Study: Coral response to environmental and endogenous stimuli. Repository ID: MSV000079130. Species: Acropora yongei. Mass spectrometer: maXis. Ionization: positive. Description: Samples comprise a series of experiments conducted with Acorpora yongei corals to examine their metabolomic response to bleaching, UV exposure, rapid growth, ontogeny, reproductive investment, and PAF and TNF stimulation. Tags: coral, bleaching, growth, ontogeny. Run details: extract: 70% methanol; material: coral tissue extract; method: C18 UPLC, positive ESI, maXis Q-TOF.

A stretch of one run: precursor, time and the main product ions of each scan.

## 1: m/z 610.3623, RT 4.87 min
m/z	Relative intensity
132.0990	15
176.0925	8
234.1334	10
325.1596	8
362.9038	9
416.2339	8
445.9692	8
506.2747	8
514.1179	9
524.2838	100
525.2913	54
526.2829	12
593.3547	11
610.3536	14

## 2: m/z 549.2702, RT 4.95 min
m/z	Relative intensity
104.1069	9
107.9636	10
123.0828	9
132.9848	9
158.9635	9
163.1103	9
203.0523	9
281.1078	10
353.4246	9
385.0273	9
408.0058	9
440.1430	9
499.7490	9
549.2647	100

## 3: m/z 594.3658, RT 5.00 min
m/z	Relative intensity
104.1070	34
107.9966	14
133.1087	12
178.1082	21
303.1978	30
306.1501	11
315.3837	12
377.2360	12
410.4373	13
499.8467	14
526.9909	15
576.3423	14
592.3284	20
594.3644	100

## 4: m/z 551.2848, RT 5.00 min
m/z	Relative intensity
157.0422	6
185.0428	8
243.1008	6
259.0761	7
269.1357	7
323.2393	9
342.0649	8
382.1351	7
388.8912	6
412.1001	7
442.1743	9
493.3231	7
549.2626	43
551.2830	100

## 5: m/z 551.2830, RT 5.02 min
m/z	Relative intensity
104.1049	8
171.1134	9
176.9654	9
184.0723	8
185.0431	9
223.1359	9
395.1656	8
432.8543	9
439.2333	9
441.1660	13
465.2074	8
535.3250	10
549.2664	43
551.2792	100

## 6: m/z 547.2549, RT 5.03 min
m/z	Relative intensity
121.1015	19
132.0158	21
163.1459	23
173.1291	18
202.0610	18
206.9990	20
212.1560	18
311.0061	23
327.2053	20
387.1704	21
428.0359	18
489.2166	22
531.2440	21
547.2560	100

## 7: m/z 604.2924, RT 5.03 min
m/z	Relative intensity
104.1049	11
137.0972	12
155.1055	11
157.1022	13
164.0623	12
167.0866	13
172.1250	11
184.0721	100
185.0792	18
187.1551	12
199.1464	12
262.1073	13
365.2322	12
420.2812	16

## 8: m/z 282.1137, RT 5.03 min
m/z	Relative intensity
97.0446	19
98.9734	100
107.0876	20
109.0208	18
117.0682	16
123.0453	17
128.0377	17
131.0008	49
146.9762	18
157.1072	19
158.9955	17
183.0477	17
237.0418	18
252.9323	17

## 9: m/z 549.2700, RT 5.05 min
m/z	Relative intensity
195.1088	8
259.0752	9
280.2311	8
282.9559	9
289.2101	9
292.1620	9
293.1630	10
311.0691	8
359.1353	11
372.9167	9
394.9783	8
406.9491	8
547.2618	10
549.2691	100

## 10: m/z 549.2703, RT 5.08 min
m/z	Relative intensity
104.1088	11
145.0953	9
149.0559	9
150.1244	9
161.0755	9
184.0711	10
203.0631	9
238.1151	8
331.2166	8
385.1938	9
387.2018	18
431.1454	9
547.2562	16
549.2627	100

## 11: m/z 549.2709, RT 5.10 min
m/z	Relative intensity
138.0676	6
189.1750	6
253.1569	7
273.9860	7
288.0672	6
300.0451	6
359.1252	8
365.1977	7
369.9135	6
424.2354	7
436.0231	6
534.3356	7
547.2455	22
549.2674	100

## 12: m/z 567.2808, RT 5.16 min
m/z	Relative intensity
105.0656	10
185.0381	10
203.1461	10
382.0501	10
403.8362	10
429.1799	11
439.1557	16
440.1544	14
441.1711	100
442.1780	49
443.1676	15
549.2653	12
565.2646	14
567.2736	18

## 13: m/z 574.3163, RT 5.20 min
m/z	Relative intensity
104.1079	13
125.0024	6
132.1005	8
157.0998	7
184.0729	100
289.0785	6
297.9808	6
308.9741	8
345.3011	8
390.2351	6
398.9082	7
448.1121	8
530.4329	7
560.3559	8

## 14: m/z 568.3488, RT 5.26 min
m/z	Relative intensity
104.1070	11
107.9636	19
175.1433	11
184.0723	11
221.1219	12
325.1458	12
331.1020	16
349.2096	12
355.0803	11
359.0741	13
431.8984	11
442.2449	100
443.2405	22
465.2889	11

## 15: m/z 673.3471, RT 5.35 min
m/z	Relative intensity
119.0852	44
145.1025	34
159.1178	40
163.0556	42
175.1497	47
187.1477	35
215.1796	100
229.1987	73
239.1776	59
257.1898	53
258.1941	35
331.2225	41
349.2400	46
493.2816	35

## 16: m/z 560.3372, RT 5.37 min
m/z	Relative intensity
104.1211	12
184.0724	100
184.1060	8
185.0727	8
195.1061	9
232.1768	8
304.8806	9
335.1476	9
345.2121	9
376.4032	12
405.1087	10
406.3595	8
414.3862	9
439.2459	9

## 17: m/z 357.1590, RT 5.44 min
m/z	Relative intensity
131.0024	25
147.0286	21
156.0350	100
157.0332	15
182.9936	15
191.0319	18
194.0995	14
195.1045	23
228.0546	45
266.1175	15
276.1293	70
293.0528	61
311.0674	16
315.1622	19

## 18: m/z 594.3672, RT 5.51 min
m/z	Relative intensity
104.1063	17
132.1007	100
133.1053	5
178.1084	8
234.1319	17
293.1463	10
306.1535	44
307.1570	14
346.1864	21
386.2174	5
387.2226	5
428.2352	6
468.2517	17
594.3611	9

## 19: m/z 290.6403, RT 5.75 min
m/z	Relative intensity
104.1049	42
107.0865	43
112.9891	65
124.9990	54
162.9482	67
181.0246	34
184.0728	100
185.0794	32
193.0516	38
226.0124	35
236.9858	47
240.0986	86
241.0995	43
264.0594	47

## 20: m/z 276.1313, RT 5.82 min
m/z	Relative intensity
97.0309	34
99.9878	29
131.0007	88
133.1007	36
147.0276	35
149.0102	35
152.9469	25
156.0371	100
170.9544	26
184.0751	23
212.9444	28
229.9973	43
230.9501	46
234.9931	28

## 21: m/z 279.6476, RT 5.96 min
m/z	Relative intensity
104.1071	37
112.9870	30
139.0313	22
140.0036	22
148.0396	28
167.0402	25
172.0309	23
181.0248	34
184.0719	100
192.9585	26
198.9722	23
210.9650	29
240.0974	41
255.0636	27

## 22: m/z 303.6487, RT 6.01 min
m/z	Relative intensity
104.1085	24
110.9744	20
112.9907	20
124.9995	37
154.9383	26
162.9455	25
181.0255	32
184.0722	100
192.9583	20
198.9679	17
202.9672	17
210.9691	37
240.0960	76
265.1090	26

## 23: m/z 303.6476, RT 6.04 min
m/z	Relative intensity
118.9647	26
124.9986	42
133.1041	49
144.0115	26
152.0178	30
159.1173	44
166.0616	26
184.0728	65
201.1199	27
212.2365	100
235.9276	26
239.1790	26
240.0996	68
289.1187	26

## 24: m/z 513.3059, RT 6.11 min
m/z	Relative intensity
100.0439	5
104.1053	10
124.1165	5
135.1190	6
165.1557	5
205.0829	5
229.0738	6
259.0692	5
261.2274	5
309.8641	7
318.8902	5
377.1887	5
381.1959	6
513.3074	100

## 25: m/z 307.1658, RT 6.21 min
m/z	Relative intensity
104.1060	23
113.9921	32
123.0853	29
124.9952	26
129.1664	25
131.0369	23
154.9380	40
162.9427	36
184.0751	100
189.1237	27
196.0109	24
210.9696	33
228.9813	41
305.1592	34

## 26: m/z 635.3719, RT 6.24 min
m/z	Relative intensity
104.1124	40
107.9616	21
129.0486	21
146.1138	24
195.0728	24
239.0777	22
244.0515	26
333.2430	51
369.2023	100
370.2110	29
371.2186	57
372.2165	36
441.1292	23
633.4271	22

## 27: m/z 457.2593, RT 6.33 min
m/z	Relative intensity
120.9656	9
136.9312	18
145.9986	14
176.9931	62
209.0800	10
234.9054	12
266.2820	11
308.9420	11
337.2701	11
399.2289	13
415.1903	11
417.2351	100
433.1968	10
451.2061	11

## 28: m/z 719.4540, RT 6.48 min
m/z	Relative intensity
207.1421	12
226.8223	9
243.1225	9
267.1042	8
294.9411	9
361.1753	8
371.2176	100
372.2243	34
404.1078	7
458.9656	7
479.9596	9
492.1436	7
499.1129	7
593.8278	8

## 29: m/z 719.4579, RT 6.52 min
m/z	Relative intensity
142.1288	5
158.9687	8
184.0779	9
229.1545	5
348.2177	6
369.2119	9
371.2188	100
372.2234	31
373.2374	5
415.1891	6
513.0955	6
515.3167	11
654.3922	6
719.4683	6

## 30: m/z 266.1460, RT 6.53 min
m/z	Relative intensity
98.9676	16
98.9838	100
101.9516	18
107.0825	16
118.9171	20
119.0886	19
131.0020	29
136.9244	18
141.0419	17
146.0129	17
148.9858	15
184.9240	19
199.1438	15
240.9525	17

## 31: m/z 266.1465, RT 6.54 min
m/z	Relative intensity
98.9834	100
112.0251	14
131.0033	19
132.9916	23
140.0224	14
149.1337	16
173.1368	13
200.9985	16
202.9274	14
214.1054	17
219.0108	13
228.9673	13
247.1137	16
251.0902	15

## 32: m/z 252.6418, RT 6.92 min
m/z	Relative intensity
102.0177	20
117.9973	26
136.9306	100
138.9270	15
138.9458	14
152.9478	26
154.9406	89
159.1178	15
170.9569	14
175.9552	16
186.9615	15
193.9649	26
211.9789	15
228.1127	15

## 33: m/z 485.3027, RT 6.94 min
m/z	Relative intensity
134.9996	6
145.9935	5
169.0862	6
176.9921	11
194.9981	11
221.1129	5
225.8821	7
339.1340	6
345.1120	5
379.0175	5
401.1660	6
427.2589	5
445.2686	100
446.2738	8

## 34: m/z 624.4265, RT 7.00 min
m/z	Relative intensity
165.9539	9
184.0719	100
185.0763	23
223.0940	9
226.0794	12
308.9034	9
328.1920	9
377.2642	9
436.1933	10
490.2906	12
528.0601	9
622.0208	10
622.0651	9
624.4221	12

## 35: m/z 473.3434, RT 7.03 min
m/z	Relative intensity
143.9972	14
144.0903	16
203.0295	16
210.9084	16
217.0391	14
224.9319	16
250.9894	14
252.1257	14
264.9372	17
293.1616	16
351.8735	14
424.2395	14
455.2254	14
473.3463	100

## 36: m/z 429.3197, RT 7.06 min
m/z	Relative intensity
107.9657	10
123.0807	9
123.1094	8
145.1004	10
149.0464	9
177.0608	8
213.0412	8
247.0734	8
255.9196	10
321.2177	9
355.1593	9
357.1837	9
388.2273	10
429.3173	100

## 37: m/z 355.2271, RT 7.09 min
m/z	Relative intensity
91.0545	82
101.0612	48
107.0989	46
119.0828	90
122.0946	56
129.0720	58
133.0985	52
134.0967	100
135.0961	60
147.0853	50
147.1138	48
186.1227	62
199.1458	57
246.1388	48

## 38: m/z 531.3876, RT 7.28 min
m/z	Relative intensity
107.9656	16
151.1309	17
233.0934	19
234.9597	17
237.0754	20
278.9530	17
291.1900	15
305.9307	12
367.1864	14
379.9286	13
389.2327	13
390.9307	13
425.2773	14
531.3823	100

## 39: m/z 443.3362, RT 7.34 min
m/z	Relative intensity
123.0761	16
125.0044	16
178.1583	14
199.1153	14
209.0914	14
222.9513	18
300.9213	13
331.1299	13
337.1430	16
363.2871	19
364.3044	13
375.2337	18
385.2535	13
443.3307	100

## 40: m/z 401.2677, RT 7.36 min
m/z	Relative intensity
129.0191	20
133.1017	13
165.0553	16
166.9399	13
171.0013	16
212.9567	13
223.0524	13
227.1820	12
267.0469	14
298.8811	12
332.2026	13
360.2552	15
385.2458	13
399.3042	100

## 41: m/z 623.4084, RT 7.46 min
m/z	Relative intensity
184.0697	11
223.0647	12
250.1643	10
276.1980	15
287.0855	11
289.1492	19
290.1416	12
291.1122	11
357.2409	100
358.2479	18
427.2994	10
499.9229	13
518.1884	10
533.3564	12

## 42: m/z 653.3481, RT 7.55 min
m/z	Relative intensity
121.0994	9
149.0959	12
337.1837	9
531.3202	12
549.3306	10
575.3147	39
576.3134	19
578.3293	9
593.3129	26
610.3622	9
635.3289	24
635.3401	24
636.3344	14
653.3417	100

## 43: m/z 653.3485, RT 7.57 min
m/z	Relative intensity
123.0825	19
149.0994	20
183.1199	20
184.0707	28
358.2328	19
448.8777	20
513.3082	28
531.3666	20
557.2977	26
575.3150	34
593.3120	25
609.3733	24
635.3286	19
653.3437	100

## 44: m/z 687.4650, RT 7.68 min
m/z	Relative intensity
107.9652	10
134.9982	9
184.0830	10
300.9147	8
335.2422	7
350.8925	8
353.1998	8
355.2233	100
356.2248	18
379.2541	13
467.7820	7
472.2649	7
477.8561	8
554.8060	8

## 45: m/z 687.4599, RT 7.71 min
m/z	Relative intensity
102.0640	9
117.0923	9
184.0729	11
226.8911	7
278.8897	7
353.2092	18
354.3993	8
355.2239	100
356.2246	39
372.8974	8
413.8268	7
439.1912	9
524.7089	9
630.3772	7

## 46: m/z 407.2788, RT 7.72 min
m/z	Relative intensity
110.0996	17
119.0839	17
149.8879	27
166.0666	18
181.1272	17
251.1373	20
257.1206	21
282.1794	19
295.1452	35
296.1560	19
300.0827	24
335.2088	17
359.2545	17
407.2748	100

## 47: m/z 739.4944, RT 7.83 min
m/z	Relative intensity
106.9487	12
107.9658	12
263.2494	12
294.1081	12
333.2487	11
348.8753	24
356.2329	12
381.2390	100
382.2398	20
383.2548	12
403.3166	13
435.8868	12
499.0825	14
508.8308	12

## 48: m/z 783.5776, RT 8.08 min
m/z	Relative intensity
288.9235	6
378.8508	5
385.2733	14
385.3098	4
403.2819	100
404.2859	29
405.2850	6
406.9747	3
407.2799	3
417.8177	3
449.1248	3
506.7913	3
585.4214	4
606.0453	4

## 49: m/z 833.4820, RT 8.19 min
m/z	Relative intensity
184.0714	100
186.0737	17
283.3239	17
338.9539	17
353.1434	18
379.9319	19
399.8655	17
415.0296	17
437.3617	17
505.8795	17
673.4655	19
777.4915	17
781.6311	18
830.5819	22

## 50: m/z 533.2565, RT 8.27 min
m/z	Relative intensity
158.9635	10
162.0015	12
226.9543	12
279.1559	11
309.8980	12
478.2606	11
505.2497	13
515.2422	83
516.0338	11
516.2512	58
517.2546	17
518.2341	13
531.3736	12
533.2553	100

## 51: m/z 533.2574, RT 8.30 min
m/z	Relative intensity
107.9695	13
124.0869	16
179.1051	17
221.1094	15
235.1513	14
275.8994	17
309.1968	15
314.2177	15
403.8347	15
504.2244	16
505.2509	17
515.2412	96
516.2487	36
533.2543	100

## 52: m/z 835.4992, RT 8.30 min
m/z	Relative intensity
158.1086	8
171.1233	8
184.0705	17
201.0489	8
226.9492	9
411.2835	13
429.2963	100
429.3573	9
430.2993	64
431.3028	11
581.3993	9
779.4843	8
833.4789	10
835.4942	64

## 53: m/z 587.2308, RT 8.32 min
m/z	Relative intensity
144.9300	4
164.1054	4
301.2044	5
456.2363	6
481.1851	8
483.2137	5
484.2146	10
511.2179	7
527.2045	11
528.1927	8
543.2262	6
544.2454	6
559.2252	5
587.2271	100

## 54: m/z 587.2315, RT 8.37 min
m/z	Relative intensity
158.9612	8
207.1281	7
233.1089	6
249.1581	7
318.1860	9
383.3193	6
443.7541	6
483.2096	7
496.1835	7
527.1973	18
543.2422	13
544.2483	11
559.2689	8
587.2275	100

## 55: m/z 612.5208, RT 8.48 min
m/z	Relative intensity
133.0815	15
151.1459	14
158.9588	13
191.0332	14
192.9442	14
195.1752	36
268.8752	16
288.9131	14
297.2088	67
298.2031	16
305.2496	14
369.2412	16
381.3312	18
612.5270	100

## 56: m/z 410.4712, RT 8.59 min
m/z	Relative intensity
125.0648	7
140.9592	7
150.1284	22
154.9372	9
184.0752	8
186.2251	9
206.8876	6
263.1913	7
270.3160	5
305.2458	6
335.1807	8
357.1989	6
371.1784	8
410.4719	100

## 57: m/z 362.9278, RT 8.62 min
m/z	Relative intensity
123.0787	21
123.1140	23
147.1189	29
148.0231	27
149.0237	40
158.9655	39
179.1396	27
184.8890	22
193.0853	22
224.8520	22
251.0892	29
361.1861	21
361.2138	21
361.2464	100

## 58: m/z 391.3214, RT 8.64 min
m/z	Relative intensity
99.0805	14
122.1002	16
123.0807	14
135.0839	13
161.1289	12
162.0120	15
179.1430	100
180.1487	28
189.1671	17
211.1284	13
284.8778	13
304.2556	23
308.1525	12
335.2534	17

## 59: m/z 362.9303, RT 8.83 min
m/z	Relative intensity
100.1165	36
108.9640	44
149.0205	100
158.9638	74
164.9240	30
217.1023	40
226.9498	39
251.1865	32
290.2144	36
319.1748	45
319.2104	31
331.2691	31
350.1823	30
361.2390	46

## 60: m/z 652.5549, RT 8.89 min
m/z	Relative intensity
107.9697	64
216.9226	71
226.9494	98
264.9275	63
269.8670	57
286.9031	58
294.9321	100
310.8339	48
379.9219	72
381.8356	52
409.2085	58
436.8797	66
470.8558	50
540.8552	51

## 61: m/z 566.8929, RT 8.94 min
m/z	Relative intensity
107.9674	18
135.0002	17
158.9613	100
177.0867	17
216.9214	15
226.9476	95
253.1374	12
257.9348	20
275.1926	13
307.2613	13
321.1346	14
325.6583	20
404.8313	19
565.3063	14

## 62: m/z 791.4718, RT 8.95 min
m/z	Relative intensity
135.0119	14
226.9511	31
232.9048	16
292.9141	17
294.9510	16
316.0872	17
329.9501	16
333.2262	14
439.3704	13
517.2656	15
520.8273	15
629.4330	13
658.4034	16
791.4691	100

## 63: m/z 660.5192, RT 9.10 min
m/z	Relative intensity
97.1022	15
136.1184	13
256.2621	23
262.2523	79
385.9564	13
500.4851	40
501.4956	23
502.4977	13
518.4977	100
519.5018	45
520.5062	28
598.4631	20
598.5120	13
641.5055	15

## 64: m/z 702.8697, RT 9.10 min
m/z	Relative intensity
123.1235	20
158.9647	58
226.9527	100
286.9187	17
294.9468	17
315.0082	16
345.1813	15
380.8282	23
399.2210	17
413.2718	20
417.8562	18
456.8059	24
490.2906	18
531.8582	17

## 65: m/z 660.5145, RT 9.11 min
m/z	Relative intensity
123.1188	19
200.9545	12
218.9355	12
245.2299	12
262.2524	39
263.2601	25
280.2657	22
381.2896	12
441.4196	12
500.4871	54
501.4869	50
518.4955	74
518.7026	13
519.5009	100

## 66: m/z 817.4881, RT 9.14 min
m/z	Relative intensity
135.0032	21
200.9569	15
226.9495	18
243.9307	10
284.3310	12
294.9351	10
406.9463	15
497.8480	13
515.2694	21
543.2928	17
544.3151	11
547.8077	11
613.4113	12
817.4849	100

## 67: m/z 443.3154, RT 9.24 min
m/z	Relative intensity
128.9510	5
147.0868	16
173.0578	12
173.1416	5
184.9503	10
324.8614	13
376.3132	12
389.2967	16
411.2875	100
412.2872	13
413.2881	12
441.3199	11
443.3132	32

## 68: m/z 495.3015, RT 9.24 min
m/z	Relative intensity
90.9764	49
95.0859	71
158.9595	70
184.8885	58
209.1514	45
226.9506	100
231.0948	59
242.8458	53
275.1595	44
284.1147	60
351.1638	70
362.1872	51
399.3281	49
493.3324	69

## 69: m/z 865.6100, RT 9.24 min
m/z	Relative intensity
311.9324	12
315.2204	14
393.2947	60
394.3009	13
436.8745	12
443.3100	31
488.8719	10
495.2979	100
495.3706	13
496.2982	66
496.5894	11
497.3055	12
530.8434	11
548.8113	14

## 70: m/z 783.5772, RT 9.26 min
m/z	Relative intensity
184.0725	15
226.9575	5
243.9380	5
391.2732	8
393.2949	100
394.2993	31
395.3058	8
409.2771	5
413.2637	59
414.2709	15
414.6900	5
443.3084	12
445.3156	6
765.5499	6

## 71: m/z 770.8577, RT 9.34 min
m/z	Relative intensity
104.1048	20
184.0701	45
185.0698	21
226.9509	100
243.9319	28
294.9304	27
362.9195	32
369.8867	18
393.2951	19
413.2549	17
413.2721	20
478.8439	17
532.7308	21
576.8746	19

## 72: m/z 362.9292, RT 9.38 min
m/z	Relative intensity
135.0796	35
158.9639	100
159.9663	28
163.0702	25
179.1382	27
205.1599	53
226.9489	27
251.1165	21
294.9388	21
297.1278	32
304.1558	23
305.2118	47
307.1480	34
331.2544	20

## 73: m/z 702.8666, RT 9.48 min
m/z	Relative intensity
107.0813	14
158.9630	14
159.9596	14
226.9484	100
227.9605	15
258.9054	15
284.9015	13
287.1161	13
362.9196	19
363.1852	13
365.1182	16
365.1562	14
399.2099	15
642.6272	17

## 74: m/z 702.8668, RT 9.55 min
m/z	Relative intensity
132.9878	15
158.9628	23
159.9696	16
184.8868	18
203.0619	14
217.0521	14
226.9524	100
245.1388	16
252.8703	16
294.9429	40
295.9450	14
359.1175	13
363.2097	13
445.2623	20

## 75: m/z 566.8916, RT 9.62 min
m/z	Relative intensity
158.9642	60
175.9510	13
184.8924	14
203.0872	11
209.1156	12
226.9515	100
227.9563	13
289.1438	13
294.9318	12
379.2403	11
465.2008	13
533.3492	13
546.4727	14
563.3682	12

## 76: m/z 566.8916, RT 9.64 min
m/z	Relative intensity
107.9703	7
135.0081	10
156.9509	8
158.9645	100
226.1197	10
226.9501	48
242.8446	7
272.1033	8
314.8697	7
319.2354	9
362.8646	10
367.3022	10
410.2622	9
467.5478	8

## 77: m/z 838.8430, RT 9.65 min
m/z	Relative intensity
129.9914	20
158.9651	21
216.9216	22
218.9238	20
226.9543	100
294.9380	61
362.9272	58
430.9151	56
437.8719	20
467.5345	42
498.8311	20
498.8911	38
568.8519	20
771.4712	20

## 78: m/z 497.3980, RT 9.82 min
m/z	Relative intensity
90.9756	9
136.0046	7
158.9651	83
175.9567	6
226.9502	15
275.2282	7
294.9379	7
300.9859	7
303.1165	8
315.1635	8
455.3012	7
492.2886	8
495.5528	7
497.4003	100

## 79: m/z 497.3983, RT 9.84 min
m/z	Relative intensity
90.9727	3
116.0380	3
158.9626	29
226.9557	8
232.9186	3
233.0705	3
267.1201	3
274.8945	3
299.1170	4
340.9564	3
343.2570	3
385.2366	3
495.2641	3
497.3994	100

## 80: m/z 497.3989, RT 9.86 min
m/z	Relative intensity
158.9635	76
175.1493	17
184.0730	15
206.8910	18
226.9533	57
231.1690	14
295.1577	12
307.1482	19
343.2625	14
344.2195	12
455.3295	14
489.4916	12
494.9533	12
497.3968	100

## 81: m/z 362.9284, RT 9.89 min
m/z	Relative intensity
100.9415	54
117.0690	52
158.9645	100
193.1545	51
204.8861	40
226.9521	44
230.0595	42
242.0507	34
250.1585	66
289.1331	36
307.1512	34
361.2293	35
361.2921	46
361.3337	38

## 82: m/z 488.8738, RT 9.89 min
m/z	Relative intensity
135.0101	16
158.9615	38
200.9564	27
216.9225	100
217.9379	21
218.9169	25
226.9479	56
227.9574	18
236.9198	16
252.8791	24
352.9020	15
353.2610	18
487.1117	19
487.3671	25

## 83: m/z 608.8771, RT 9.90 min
m/z	Relative intensity
135.0036	25
200.9496	100
201.9540	11
216.9313	12
226.9808	10
238.9490	10
268.9356	11
270.9811	10
271.9812	10
281.1252	10
302.8982	10
338.9431	12
360.3278	13
606.8096	17

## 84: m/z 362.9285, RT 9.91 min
m/z	Relative intensity
90.9762	32
150.0275	18
156.9929	13
158.9637	100
161.0206	15
212.2030	11
226.9527	28
275.2766	12
295.0856	18
325.1898	15
327.1594	19
349.3333	14
361.1786	9
361.2424	24

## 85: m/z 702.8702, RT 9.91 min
m/z	Relative intensity
158.9619	35
192.2180	12
226.9508	100
259.9121	14
294.8634	12
294.9384	44
311.9307	13
316.9132	17
340.1915	12
362.9266	13
435.9208	12
491.3685	12
500.1555	12
699.5555	12

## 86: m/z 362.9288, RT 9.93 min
m/z	Relative intensity
122.9772	55
158.9635	100
159.9668	45
179.1436	60
181.0798	62
182.8947	61
191.0252	86
209.1728	64
226.9521	66
232.0501	70
234.7866	49
295.1574	74
325.3585	51
345.2278	57

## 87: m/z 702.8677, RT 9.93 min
m/z	Relative intensity
90.9769	16
158.9642	54
166.0494	17
208.8908	17
226.9535	100
227.0149	16
284.9221	18
294.9420	39
306.8898	17
331.0188	16
349.2552	16
362.9391	37
442.8080	16
567.2948	16

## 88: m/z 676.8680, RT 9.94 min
m/z	Relative intensity
158.9640	19
159.9668	16
200.9512	100
232.9058	17
265.9660	16
271.0074	15
318.9539	15
336.2789	15
336.9242	48
337.9467	16
413.2665	16
465.3719	15
645.3830	19
673.5361	15

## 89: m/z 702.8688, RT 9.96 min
m/z	Relative intensity
158.9646	38
165.0529	10
208.1403	9
226.9525	100
294.9375	9
320.1449	11
328.9573	9
333.2122	11
336.9423	9
362.9149	19
364.9130	10
387.7778	9
391.2893	9
447.3876	10

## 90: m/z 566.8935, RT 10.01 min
m/z	Relative intensity
158.9635	75
184.8851	16
192.9181	17
219.0925	23
226.9495	100
227.9498	30
243.9539	17
294.9360	46
362.9332	21
365.1280	15
454.3495	16
533.3170	27
564.3840	16
565.3679	16

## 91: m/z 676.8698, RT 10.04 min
m/z	Relative intensity
129.9834	14
200.9509	100
226.9483	31
265.9572	16
270.9711	16
305.1641	14
308.1787	14
320.8629	15
336.9232	18
340.0054	18
354.8537	16
385.1662	15
405.8561	16
441.0809	16
